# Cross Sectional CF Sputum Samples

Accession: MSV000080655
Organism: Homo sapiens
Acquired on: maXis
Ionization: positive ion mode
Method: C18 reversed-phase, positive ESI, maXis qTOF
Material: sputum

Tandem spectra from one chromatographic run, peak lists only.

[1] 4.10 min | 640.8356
120.0812 13
132.1005 15
229.1543 32
233.1261 11
263.1382 100
264.1416 33
284.1590 13
302.1694 11
323.1719 14
324.1669 13
415.2513 17
447.6564 11
462.2677 10
492.7678 10
585.2976 17
586.3155 12
599.3134 12
625.3499 13

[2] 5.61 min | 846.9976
133.0848 11
169.0581 11
202.8573 10
229.1538 100
229.1854 11
230.1569 17
231.1646 12
243.1353 10
285.1573 17
435.2932 12
464.8316 11
470.2562 14
470.2950 11
488.2419 10
591.8488 13
644.7780 10
732.9218 15
842.1805 10

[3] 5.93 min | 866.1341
96.9243 9
136.0779 15
201.0831 9
225.2594 9
242.1444 12
258.1426 10
259.1039 19
351.7720 9
376.9373 10
390.9600 10
437.1865 22
438.1949 16
453.1658 100
454.1650 27
455.1700 17
474.1787 9
600.2618 9
699.9105 9

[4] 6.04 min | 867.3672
86.0989 3
120.0816 3
365.6868 3
437.1930 7
450.8707 4
452.8764 3
453.1657 100
454.1697 26
455.1682 17
456.1704 4

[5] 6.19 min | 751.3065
136.0732 36
137.0841 10
159.0927 11
175.0736 12
176.0675 10
195.0013 10
242.1505 14
249.1563 11
277.1543 17
296.1592 10
320.1567 12
331.1915 11
337.1006 21
338.1132 16
437.1932 100
438.1940 12
549.2675 12
595.3456 12

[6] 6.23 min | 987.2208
73.9717 7
118.0810 8
215.1273 7
246.0921 7
247.1379 7
261.1151 17
341.1436 18
358.1714 100
359.1737 34
360.1742 13
361.2721 11
394.1938 8
437.1967 10
471.2533 12
472.2513 7
541.3620 7
584.3345 12
721.6341 8

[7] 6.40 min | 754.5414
87.0572 20
129.1044 16
147.1353 19
155.0418 15
242.1785 16
260.1953 21
337.1046 45
338.2979 23
339.3010 16
363.2661 15
373.2785 19
382.2699 35
383.2634 15
437.1923 56
438.1976 30
468.3619 17
495.3554 22
754.5400 100

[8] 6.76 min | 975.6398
104.1084 31
184.0705 21
313.2831 10
333.1988 11
453.1299 12
454.2952 16
455.2920 13
459.2424 10
478.3317 12
496.3405 100
497.3348 33
498.3327 15
502.2834 13
518.3186 41
519.3338 16
522.3658 11
524.2935 15
544.3359 14

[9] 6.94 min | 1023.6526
104.1065 52
184.0018 15
306.9677 13
313.2690 16
460.2785 13
502.3309 15
503.3268 13
510.3328 14
522.3743 13
524.3655 14
544.3365 100
544.4564 13
545.3383 34
546.2819 14
556.2411 14
602.3038 16
943.1527 13
1023.6634 21

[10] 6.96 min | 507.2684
81.0690 16
86.0991 15
86.8737 14
88.9782 14
95.0858 14
104.1096 18
176.9930 28
184.0711 100
189.0242 15
195.0025 49
217.0944 14
313.2716 30
365.3091 15
366.3092 24
433.2887 14
445.2720 18
449.2274 17
507.2629 49

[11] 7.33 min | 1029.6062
360.0000 11
453.1582 11
461.2613 12
462.2538 12
504.3060 100
504.3877 15
505.3090 24
506.3130 28
508.3239 11
526.2868 18
546.3469 15
547.3531 19
548.2919 64
549.2953 17
550.2965 13
571.3216 13
656.3795 13
750.0735 11

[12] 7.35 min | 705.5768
86.0991 8
120.0812 10
184.0714 100
185.0764 9
222.0873 8
317.1407 10
353.1830 9
364.2812 49
365.2844 16
365.3145 10
471.7838 12
485.2686 8
526.2935 11
537.1707 9
570.2673 9
593.3209 8
702.0900 8
703.3917 10

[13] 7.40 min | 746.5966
125.0015 7
130.0885 7
133.0895 8
159.0903 6
164.0020 8
176.0773 7
184.0720 100
269.1360 6
307.9751 6
319.1653 6
391.1332 6
411.8645 6
487.2747 8
513.2990 8
546.2948 6
546.3528 23
547.3635 11
605.5219 7

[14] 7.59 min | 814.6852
140.0678 8
167.0403 9
184.0727 100
185.0767 14
186.0749 8
207.9984 13
215.1302 8
351.2279 8
367.1639 9
378.1583 9
411.9692 8
469.2352 14
473.3523 10
488.3097 11
533.3713 8
582.3695 10
758.2402 9
810.6140 9

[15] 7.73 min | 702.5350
86.0936 9
97.0948 10
125.0006 11
133.0857 12
146.0932 10
177.1108 14
184.0732 100
185.0766 8
187.0751 8
221.1414 10
224.8780 9
262.9078 8
339.2826 13
490.8729 8
503.3051 14
531.3584 8
558.4755 9
582.3990 8

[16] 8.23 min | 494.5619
112.0554 9
120.0050 9
162.9930 10
181.0849 10
186.0758 9
206.1152 8
225.0732 10
233.0171 10
270.3163 8
292.1501 9
322.3428 20
323.3378 10
325.1706 10
337.0969 9
343.0427 10
377.9345 10
405.1068 9
494.5646 100

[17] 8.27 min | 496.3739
84.0801 8
85.1040 8
98.9873 13
128.9528 8
134.0248 8
177.1102 13
211.0416 8
216.9203 10
251.1543 9
322.3452 100
323.3471 27
324.3485 10
340.3539 12
341.3560 10
420.3109 9
433.2510 8
494.3601 8
494.5647 40

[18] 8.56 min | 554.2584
140.0657 12
143.0648 17
157.0984 17
167.0739 13
169.1204 15
183.1426 18
188.8521 12
235.0913 15
246.1424 14
262.2475 13
264.9619 13
288.1815 15
298.2502 13
347.0052 17
419.1830 67
447.8634 16
552.3103 13
554.2574 100

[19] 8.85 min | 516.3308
133.0668 25
175.1081 14
177.0920 15
177.1132 15
202.1225 20
205.1162 16
219.1733 29
220.1780 25
221.1525 14
248.1259 62
266.1377 15
297.1133 17
344.1789 35
400.2446 17
404.2040 29
456.3140 37
457.3139 17
516.3304 100

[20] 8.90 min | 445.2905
104.0083 12
111.0811 12
139.0371 11
151.0849 14
155.0098 12
172.0438 13
176.0722 10
184.0557 10
196.9636 12
271.1195 10
279.1219 10
297.1423 11
334.1715 13
343.2419 13
360.1889 11
389.2252 15
390.2258 13
445.2910 100

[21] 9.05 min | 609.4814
133.1057 14
139.0301 11
146.9090 11
231.1638 12
239.2212 12
250.2545 12
299.3121 12
308.1430 12
327.2284 100
328.2317 63
329.2271 12
377.2511 12
377.9657 14
410.2610 11
436.2403 11
437.8819 11
526.4121 11
564.4864 13

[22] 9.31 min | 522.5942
155.0121 13
171.1015 14
176.0672 17
195.1296 12
201.1682 14
270.3099 15
297.1290 13
339.3605 15
350.3844 19
357.1512 13
358.3093 15
401.0247 14
465.2361 18
466.2264 12
466.2514 12
520.2960 12
520.5838 14
522.5966 100

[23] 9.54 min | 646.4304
184.0717 24
223.0949 22
229.1264 19
234.1499 52
262.1462 16
265.1012 39
276.0089 17
283.1224 24
292.1537 16
320.1494 25
321.1484 22
417.2240 25
472.2661 18
534.2988 27
584.3874 25
589.3691 22
644.4185 100
646.4259 82

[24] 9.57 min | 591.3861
89.0589 6
124.9994 7
133.0851 11
135.0000 7
140.0634 7
146.9982 6
226.0841 7
239.1259 8
253.0669 11
255.0797 6
311.3057 6
333.3846 6
399.1674 6
477.3200 10
479.2579 16
480.2564 10
588.5486 11
591.3872 100

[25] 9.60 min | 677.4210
108.1071 12
187.0775 22
233.0835 18
244.8399 12
279.0856 17
280.0953 12
281.0910 12
297.0956 16
505.2784 12
505.3070 12
536.4838 12
547.2891 11
600.3763 12
613.3597 19
617.4007 35
618.4003 18
675.4567 20
677.4160 100

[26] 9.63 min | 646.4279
145.8746 14
184.0723 16
191.1566 13
223.0954 68
234.1479 20
235.1554 18
241.0993 14
278.1330 18
280.1527 22
281.1584 21
305.1752 18
396.2691 13
474.2735 25
534.3076 24
584.4008 13
586.4048 43
644.4034 18
646.4270 100

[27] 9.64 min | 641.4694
207.1339 19
234.1474 29
235.1519 18
244.1339 25
251.1263 17
262.1426 52
278.1364 21
280.1547 100
281.1530 32
282.1600 23
298.1679 61
299.1694 30
320.1507 22
335.1995 20
355.2608 21
477.3190 58
584.4003 19
586.4310 20

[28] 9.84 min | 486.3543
179.0944 3
181.0444 3
181.0854 5
182.9028 5
183.0400 3
207.1407 3
222.1166 3
224.1239 3
241.1230 3
244.0851 5
262.1035 14
302.8296 3
361.2227 3
374.2286 49
375.2283 18
443.2382 3
484.5325 4
486.3535 100

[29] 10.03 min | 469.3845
85.0637 10
100.0771 21
148.0192 11
173.0778 13
226.2661 11
244.9272 11
255.2412 10
267.1145 10
310.3378 11
408.8241 17
438.7676 12
450.3932 11
466.2300 11
466.4925 24
467.3338 10
467.4919 31
467.5371 11
469.3838 100

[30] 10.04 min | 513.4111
97.1006 4
109.0726 5
133.0872 3
251.1765 5
254.2831 4
282.3158 4
289.1269 3
293.1702 4
315.1190 4
356.0693 3
385.3947 5
391.9672 4
462.9309 5
493.3244 4
510.5593 3
510.5946 3
511.5597 7
513.4122 100

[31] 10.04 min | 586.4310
137.0569 8
147.0429 10
163.0753 8
167.0656 11
179.0681 11
181.0469 31
181.0818 8
193.0484 18
195.0629 10
209.0777 16
211.0557 13
211.1139 12
213.0752 100
214.0762 10
229.0714 9
253.0706 26
309.1348 15
383.2046 9

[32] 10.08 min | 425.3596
93.0671 6
116.9907 4
162.0984 6
162.9931 5
171.1117 6
181.0048 7
182.8925 6
184.8894 6
193.0910 5
195.0628 5
196.0441 5
232.0805 5
237.3002 7
275.0386 7
304.1255 6
352.1418 5
377.9231 4
425.3575 100

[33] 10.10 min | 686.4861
185.0766 8
205.0861 17
207.1039 14
207.1412 8
215.0665 11
223.0938 16
234.0805 10
251.0905 100
252.0914 28
252.1544 8
262.1526 10
269.1025 37
269.1363 8
308.1436 17
325.1626 27
381.2264 12
382.2249 11
428.1565 8

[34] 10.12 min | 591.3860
139.0794 27
153.0560 34
165.0509 46
195.0591 28
211.0612 62
213.0737 90
214.0818 39
251.1278 28
303.1627 28
310.3100 44
418.2292 45
449.2320 44
457.3284 31
479.2552 51
481.2805 39
533.3809 38
588.5480 32
591.3858 100

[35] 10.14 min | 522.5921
124.9971 10
190.1223 13
191.1043 29
208.1293 8
251.1533 10
256.2874 9
270.2783 9
270.3279 9
284.2867 10
285.2898 9
309.9285 9
342.3033 9
408.2729 12
466.2417 10
474.9674 9
520.3891 10
520.5710 11
522.5937 100

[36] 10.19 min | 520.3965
112.0991 30
147.1203 35
158.9618 38
167.0500 28
173.1006 38
189.0124 28
190.1194 62
191.1051 39
209.1207 52
233.1344 28
235.1633 30
241.8683 31
250.1425 100
251.1452 65
298.3380 28
408.2689 75
451.2668 32
456.3019 30

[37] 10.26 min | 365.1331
116.0509 60
123.0953 100
143.9818 80
146.1630 62
151.0166 56
160.0372 62
162.9957 66
193.9982 89
212.1201 61
235.8632 61
241.1128 59
244.0356 56
244.1132 54
269.1429 55
280.1626 65
296.3207 56
349.2122 60
363.1570 60

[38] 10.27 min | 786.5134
135.1016 6
184.0719 100
185.0808 11
291.1165 6
300.1545 8
309.1312 9
310.1421 8
340.3019 6
346.1756 10
347.1654 8
364.1676 17
365.1728 8
446.7114 6
643.9161 6
705.5363 8
727.4872 14
784.5911 6
786.5082 80

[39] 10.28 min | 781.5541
164.9184 14
184.0742 100
190.0177 16
228.1452 13
248.8288 14
272.1661 16
328.1516 18
339.2820 21
346.1640 75
364.1770 55
365.1778 36
420.2393 23
421.2316 24
576.5132 17
593.3850 20
597.4841 13
666.5288 14
721.4839 14

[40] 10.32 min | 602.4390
151.0722 12
161.0585 19
179.0679 14
189.0542 19
191.0601 13
197.0743 13
207.0627 67
225.0740 100
226.0777 18
243.0890 15
281.1382 24
337.1909 17
379.1949 12
411.2818 10
490.3130 24
493.2794 12
545.3774 13
602.4379 65

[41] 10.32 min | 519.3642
91.0546 16
109.0641 20
131.1267 14
133.1077 16
158.9606 17
162.0424 16
184.8830 25
212.1982 15
216.9183 15
239.7557 13
270.2742 39
303.9828 15
320.3417 14
364.1758 13
407.2397 70
408.2251 17
408.2613 13
519.3661 100

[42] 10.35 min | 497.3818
104.0109 12
107.9627 11
109.0270 10
109.0657 18
128.0673 10
153.0544 10
172.0595 12
176.0696 11
181.0491 52
199.9658 10
254.3086 12
255.1177 13
268.3151 11
324.8912 11
372.1638 10
455.3110 17
494.5659 92
495.5670 100

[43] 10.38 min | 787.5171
124.9929 9
165.1705 8
184.0732 100
185.0768 14
232.9053 9
261.1706 9
294.1180 9
323.9572 9
340.2841 9
346.1638 8
417.3707 8
446.1115 8
567.4619 10
604.5284 8
605.5454 11
606.5622 11
705.5356 12
785.5944 15

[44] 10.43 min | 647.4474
133.0873 12
164.0734 11
164.9172 19
179.7899 12
191.0082 11
213.9251 12
226.9456 11
245.2761 13
253.1022 11
254.0709 11
319.1549 11
346.2686 11
346.7756 15
423.1966 13
468.4007 11
535.3233 30
645.5126 12
647.4448 100

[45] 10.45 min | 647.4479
133.0893 12
164.9203 36
206.8918 9
210.9171 10
211.0931 10
236.0671 10
254.0671 11
274.8829 10
290.9207 10
336.2207 9
341.0458 12
409.2657 12
455.0002 11
466.8777 10
510.0919 9
535.3172 23
536.3209 13
647.4457 100

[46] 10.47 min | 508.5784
142.9368 11
147.0146 8
166.0934 6
185.8884 6
214.2475 6
253.0479 5
256.2550 5
263.1942 6
284.2928 6
365.1247 6
365.1968 6
367.2093 6
427.9827 6
430.0208 6
492.5461 5
494.5784 6
506.3276 6
508.5792 100

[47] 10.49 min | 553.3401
88.0374 9
135.0083 10
142.9372 19
198.8623 9
208.8898 8
282.3190 8
364.2709 9
369.8543 9
398.1228 10
441.2094 27
442.2207 14
490.3043 8
497.2782 100
497.3526 10
498.2779 13
515.2941 16
550.6307 20
551.6297 13

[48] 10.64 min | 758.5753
86.0993 9
164.9201 8
184.0725 100
185.0746 9
216.9240 17
218.9262 10
226.9508 17
257.2625 9
262.1319 7
277.1033 8
342.9183 7
352.8869 8
353.7892 9
382.6880 8
419.9370 7
445.8258 9
699.4793 13
756.5311 13

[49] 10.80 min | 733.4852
184.0733 8
190.0175 7
206.9058 9
207.0768 6
279.0840 11
280.0889 8
297.0952 8
298.0975 11
353.1594 7
367.2085 6
619.3903 9
622.3829 6
673.4708 11
674.4641 6
675.4521 6
730.5189 8
731.5311 11
733.4833 100

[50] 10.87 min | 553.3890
90.9751 5
105.0780 6
142.9438 5
158.9651 6
162.9981 8
194.8573 5
196.9162 5
288.0734 5
312.1718 8
313.1812 100
314.1812 18
315.1714 13
327.2100 6
327.2711 5
354.1964 5
550.6226 15
551.6360 5
553.3910 37

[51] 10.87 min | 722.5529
98.9290 5
146.9803 9
167.8353 5
169.0453 9
182.0788 5
226.9516 5
241.0447 6
244.1370 5
248.1299 5
290.1928 5
297.1163 5
318.1303 9
334.1273 5
336.1416 10
384.7630 5
392.2139 6
717.7951 6
722.5530 100

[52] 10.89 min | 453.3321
90.9752 12
132.9865 11
135.0000 14
137.1356 14
158.9652 12
163.1149 11
184.8874 24
187.0352 100
188.0451 26
189.0462 11
191.0123 11
207.1555 15
216.9196 11
221.0490 11
226.2515 12
226.9487 11
256.9117 14
356.1673 12

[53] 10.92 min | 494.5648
90.9711 10
150.1014 8
162.0441 9
166.0960 14
184.8848 13
187.0369 15
188.0030 9
190.0213 9
205.0403 9
230.0372 9
240.2702 9
267.1792 9
270.3110 12
310.1099 9
387.0937 8
453.3313 10
478.5301 9
494.5613 100

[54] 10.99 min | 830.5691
109.0763 15
165.1158 13
166.0956 17
215.9994 14
295.1164 13
296.1173 13
321.9939 14
334.1615 26
338.1379 13
352.1746 27
374.2166 15
464.2904 17
465.3147 14
491.1835 13
545.0438 13
722.4225 13
828.5482 47
830.5719 100

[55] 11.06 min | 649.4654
149.0631 7
195.0630 11
213.0782 42
218.9218 7
271.0088 7
282.3108 11
306.2411 7
319.1861 7
424.1941 7
477.3203 11
535.3202 38
536.3274 12
537.3372 25
589.4432 27
592.3782 8
647.4500 100
647.5471 10
649.4661 93

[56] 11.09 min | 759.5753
106.9489 13
115.8732 13
117.0908 16
162.9957 13
184.0703 100
241.0666 17
243.1018 14
248.2022 13
249.1709 14
284.0023 15
316.9891 15
378.2868 13
392.8145 14
517.3480 13
587.2793 15
647.4520 28
648.4501 17
759.5747 78

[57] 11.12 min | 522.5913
82.9447 19
158.9997 20
162.0510 23
162.9925 18
175.1154 24
188.0683 19
233.0225 21
252.8674 19
254.2793 20
257.1434 19
268.3044 19
282.3082 18
317.1718 17
320.9500 20
369.3568 19
381.3254 21
520.3479 24
522.5945 100

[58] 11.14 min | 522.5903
80.9470 10
90.9767 10
162.0495 19
162.9958 10
176.0665 11
177.0674 11
216.9217 10
227.1994 10
252.9621 21
254.2867 21
268.3028 13
271.2721 16
381.3317 11
399.2794 10
408.2483 10
438.5041 10
465.2359 10
522.5930 100

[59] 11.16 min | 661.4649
121.0655 12
134.9951 15
138.9009 10
162.9996 15
168.0077 10
208.0615 11
218.9309 10
225.0756 14
233.0454 10
243.0937 10
328.8706 10
338.8689 10
457.2338 10
461.3169 13
527.3053 10
549.3344 20
616.3705 10
661.4651 100

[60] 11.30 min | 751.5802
181.0441 10
206.8919 9
231.9981 8
246.1435 7
246.1667 7
251.0887 13
253.0665 45
256.1324 12
262.9427 7
274.1393 13
292.1482 12
302.1374 11
320.1475 100
321.1528 34
322.1490 9
338.1564 11
688.5089 13
748.5314 17
